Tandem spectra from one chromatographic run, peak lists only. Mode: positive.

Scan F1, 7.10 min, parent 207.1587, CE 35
(133.086, 19) (145.122, 38) (147.065, 4) (151.097, 100)
(189.076, 9) (189.164, 4)

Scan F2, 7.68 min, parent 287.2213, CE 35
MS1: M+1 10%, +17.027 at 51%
(66.984, 12) (66.989, 13) (71.089, 28) (81.935, 12)
(81.944, 19) (84.941, 15) (94.872, 19) (96.025, 14)
(96.027, 17) (96.032, 13) (96.098, 13) (97.909, 16)
(100.865, 20) (107.916, 20) (120.960, 14) (125.971, 16)
(126.077, 25) (140.034, 15) (147.828, 25) (163.856, 13)
(203.034, 100) (223.763, 17)

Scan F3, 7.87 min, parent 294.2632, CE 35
(249.206, 100)

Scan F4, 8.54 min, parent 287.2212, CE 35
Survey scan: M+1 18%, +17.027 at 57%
(75.915, 15) (75.921, 28) (76.000, 16) (76.004, 15)
(82.996, 13) (96.023, 13) (97.123, 13) (97.129, 21)
(98.926, 16) (98.934, 13) (100.857, 16) (115.033, 18)
(131.822, 32) (180.824, 15) (180.860, 14) (183.198, 15)
(183.227, 17) (196.764, 20) (197.971, 15) (197.976, 15)
(198.019, 27) (201.795, 17) (203.034, 100) (203.175, 18)
(222.076, 26) (234.083, 15) (239.877, 15) (239.928, 17)

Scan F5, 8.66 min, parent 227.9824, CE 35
(55.050, 3) (78.029, 4) (100.989, 3) (111.070, 5)
(153.999, 3) (186.956, 100) (191.181, 7) (209.133, 3)
(209.154, 5)

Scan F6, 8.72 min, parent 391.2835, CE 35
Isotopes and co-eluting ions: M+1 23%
(111.128, 20) (122.946, 23) (126.918, 19) (149.023, 100)
(150.892, 21) (151.893, 24) (151.916, 40) (153.039, 26)
(153.052, 26) (191.963, 19) (191.995, 21) (213.989, 24)
(218.862, 20) (239.908, 25) (239.917, 26) (251.147, 43)
(251.159, 33) (276.261, 61) (280.163, 54) (315.728, 52)
(374.821, 32) (374.846, 24)

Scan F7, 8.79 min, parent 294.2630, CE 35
(249.206, 100)

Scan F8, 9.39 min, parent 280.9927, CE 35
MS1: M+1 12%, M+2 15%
(127.845, 30) (130.017, 12) (130.027, 20) (182.203, 19)
(192.108, 15) (192.124, 13) (200.157, 20) (209.915, 22)
(209.930, 19) (209.949, 24) (232.249, 20) (232.273, 15)
(265.020, 100) (273.257, 24) (273.313, 13)

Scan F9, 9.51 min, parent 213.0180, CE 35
(60.052, 36) (68.988, 33) (69.099, 42) (71.066, 22)
(71.068, 25) (76.003, 22) (76.007, 23) (76.010, 22)
(78.066, 28) (78.074, 23) (88.893, 24) (88.897, 30)
(88.900, 34) (109.842, 27) (109.846, 22) (119.906, 22)
(119.908, 33) (125.984, 25) (125.995, 25) (149.008, 100)
(151.852, 30) (158.054, 29) (158.060, 24) (167.019, 35)
(167.032, 28) (170.030, 26) (173.170, 28) (195.014, 53)

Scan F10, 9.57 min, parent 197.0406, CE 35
(52.921, 52) (53.998, 57) (59.021, 100) (59.025, 72)
(69.073, 54) (69.078, 69) (71.944, 59) (73.000, 58)
(74.964, 51) (74.968, 85) (92.912, 67) (92.914, 61)
(105.952, 58) (120.132, 65) (120.148, 62) (127.994, 56)
(128.003, 68) (156.133, 96) (156.142, 54) (156.147, 79)

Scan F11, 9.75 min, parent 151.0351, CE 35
(60.997, 32) (64.992, 39) (65.917, 32) (65.920, 27)
(86.947, 29) (86.952, 31) (86.961, 34) (101.967, 36)
(101.971, 30) (105.889, 30) (110.009, 100) (111.000, 48)
(116.061, 32) (141.833, 30) (141.838, 39)

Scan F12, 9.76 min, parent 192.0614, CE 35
(54.005, 31) (56.992, 27) (60.925, 42) (62.011, 31)
(65.021, 48) (66.013, 34) (72.942, 39) (72.977, 39)
(78.969, 51) (80.958, 44) (90.971, 30) (90.975, 28)
(95.118, 27) (95.123, 31) (95.911, 27) (100.958, 32)
(101.876, 29) (103.859, 26) (128.932, 35) (150.988, 27)
(150.995, 30) (151.007, 56) (151.060, 88) (154.926, 39)
(156.035, 28) (156.107, 100) (164.063, 62) (172.055, 29)

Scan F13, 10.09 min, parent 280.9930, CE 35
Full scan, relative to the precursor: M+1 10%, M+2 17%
(180.175, 3) (242.000, 100) (260.010, 14)

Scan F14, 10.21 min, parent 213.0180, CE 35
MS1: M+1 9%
(53.050, 30) (60.933, 26) (75.086, 34) (76.021, 29)
(76.026, 28) (76.028, 31) (82.115, 31) (101.085, 30)
(112.884, 31) (112.900, 39) (124.982, 30) (137.897, 35)
(137.909, 27) (141.918, 38) (148.996, 29) (149.009, 100)
(167.019, 85) (168.869, 26) (168.878, 31) (171.959, 84)
(172.837, 40) (173.170, 36) (183.086, 62)

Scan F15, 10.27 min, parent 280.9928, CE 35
(80.913, 9) (98.888, 13) (133.106, 10) (133.132, 14)
(150.832, 14) (150.844, 9) (158.847, 10) (158.861, 14)
(158.867, 9) (161.151, 9) (172.076, 12) (172.122, 11)
(172.791, 8) (177.822, 9) (177.839, 10) (205.011, 13)
(205.029, 8) (205.039, 9) (206.838, 8) (239.967, 33)
(245.807, 15) (249.720, 9) (250.294, 13) (265.020, 100)
(276.245, 27)

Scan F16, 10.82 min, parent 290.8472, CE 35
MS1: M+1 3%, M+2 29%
(206.886, 100)

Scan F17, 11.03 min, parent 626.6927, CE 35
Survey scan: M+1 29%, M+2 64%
(256.980, 4) (315.719, 6) (458.770, 17) (460.426, 5)
(542.664, 100) (542.733, 50)

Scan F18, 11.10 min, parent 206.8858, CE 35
(122.924, 100)

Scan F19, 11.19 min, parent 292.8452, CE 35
(206.886, 38) (208.884, 100)

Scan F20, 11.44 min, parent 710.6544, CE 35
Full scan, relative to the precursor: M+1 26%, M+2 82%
(232.939, 85) (276.807, 55) (276.887, 62) (333.157, 88)
(333.204, 68) (334.866, 100) (367.709, 64) (393.977, 68)
(394.099, 78) (394.166, 54) (395.158, 88) (396.325, 58)
(411.930, 54) (444.693, 73) (444.746, 85) (450.432, 70)
(487.415, 58) (487.672, 68) (487.778, 70) (549.805, 70)
(549.964, 55) (552.426, 79) (571.373, 57) (578.589, 64)
(578.717, 70) (581.106, 60) (616.237, 64) (650.194, 70)

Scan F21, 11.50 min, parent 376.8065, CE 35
(290.847, 25) (292.845, 100)

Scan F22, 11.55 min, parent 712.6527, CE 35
(458.771, 17) (460.769, 38) (542.732, 28) (544.731, 100)
(628.692, 20) (628.778, 4)

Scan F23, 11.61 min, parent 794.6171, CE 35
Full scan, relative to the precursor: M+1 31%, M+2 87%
(244.968, 9) (250.880, 8) (250.919, 9) (251.140, 13)
(264.848, 8) (277.823, 8) (309.734, 8) (315.724, 23)
(344.797, 8) (365.718, 8) (414.320, 13) (438.688, 9)
(445.862, 10) (458.769, 21) (466.922, 10) (472.701, 8)
(511.382, 9) (515.011, 8) (525.919, 8) (542.732, 100)
(568.293, 10) (576.710, 10) (576.978, 13) (626.691, 46)
(709.811, 24) (710.271, 12) (710.650, 31) (719.450, 8)

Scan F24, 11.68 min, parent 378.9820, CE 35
(97.038, 8) (97.046, 7) (113.115, 10) (114.982, 8)
(144.940, 8) (146.074, 8) (146.121, 8) (155.051, 8)
(155.059, 6) (155.087, 9) (174.810, 7) (201.046, 10)
(208.972, 24) (215.900, 7) (215.906, 7) (247.912, 100)
(276.211, 7) (276.237, 6) (276.256, 14) (326.149, 6)
(362.404, 7)

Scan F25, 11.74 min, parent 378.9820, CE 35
(146.117, 35) (149.145, 53) (151.195, 36) (165.114, 35)
(192.021, 31) (194.820, 53) (194.850, 47) (211.172, 31)
(283.722, 32) (283.846, 49) (293.913, 70) (297.293, 32)
(306.949, 100) (326.746, 76) (334.753, 30)

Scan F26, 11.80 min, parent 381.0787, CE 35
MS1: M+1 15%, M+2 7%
(156.839, 53) (175.941, 62) (175.946, 92) (199.926, 100)
(238.123, 59) (238.141, 49) (238.181, 49) (302.272, 60)
(313.129, 49) (342.283, 80) (344.833, 67) (345.110, 49)
(345.172, 53) (345.220, 50) (356.320, 52) (356.414, 93)
(377.038, 65) (377.064, 56)

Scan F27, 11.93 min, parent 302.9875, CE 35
(80.000, 6) (95.918, 5) (120.980, 3) (120.993, 3)
(129.114, 4) (129.120, 4) (141.017, 3) (141.066, 100)
(150.103, 3) (150.126, 3) (171.004, 4) (188.919, 4)
(188.934, 3) (229.169, 4) (229.255, 4) (266.916, 4)

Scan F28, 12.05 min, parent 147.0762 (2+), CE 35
(130.050, 100)

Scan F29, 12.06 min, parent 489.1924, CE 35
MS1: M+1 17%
(146.871, 24) (173.995, 34) (229.767, 39) (233.809, 22)
(243.838, 52) (260.098, 23) (291.810, 22) (291.867, 21)
(304.286, 21) (304.373, 20) (359.418, 21) (392.658, 20)
(403.174, 50) (409.272, 100) (413.297, 24) (427.475, 22)
(441.782, 20) (441.999, 31) (447.156, 29) (457.145, 24)
(457.241, 25) (457.344, 27) (480.357, 22) (480.519, 30)

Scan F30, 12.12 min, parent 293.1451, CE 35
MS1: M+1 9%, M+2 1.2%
(105.088, 22) (107.008, 23) (107.020, 13) (107.037, 13)
(111.036, 11) (119.018, 13) (119.023, 12) (124.000, 13)
(129.978, 14) (130.003, 14) (134.109, 14) (154.825, 11)
(154.828, 12) (154.840, 13) (154.856, 11) (169.854, 11)
(169.859, 18) (233.982, 64) (236.114, 14) (236.138, 16)
(239.973, 17) (249.206, 56) (249.751, 14) (271.733, 19)
(271.765, 13) (275.993, 100) (280.232, 11) (290.359, 17)

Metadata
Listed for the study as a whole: Petroselinum crispum, blank sample
Instrument: LTQ-FT (Thermo Fisher Scientific)
Sample: cultivar: Paramount; organism: Petroselinum crispum; treatment: greenhouse grown, 34S labeled; tissue: shoot
Project: LC-MS analysis of parsley
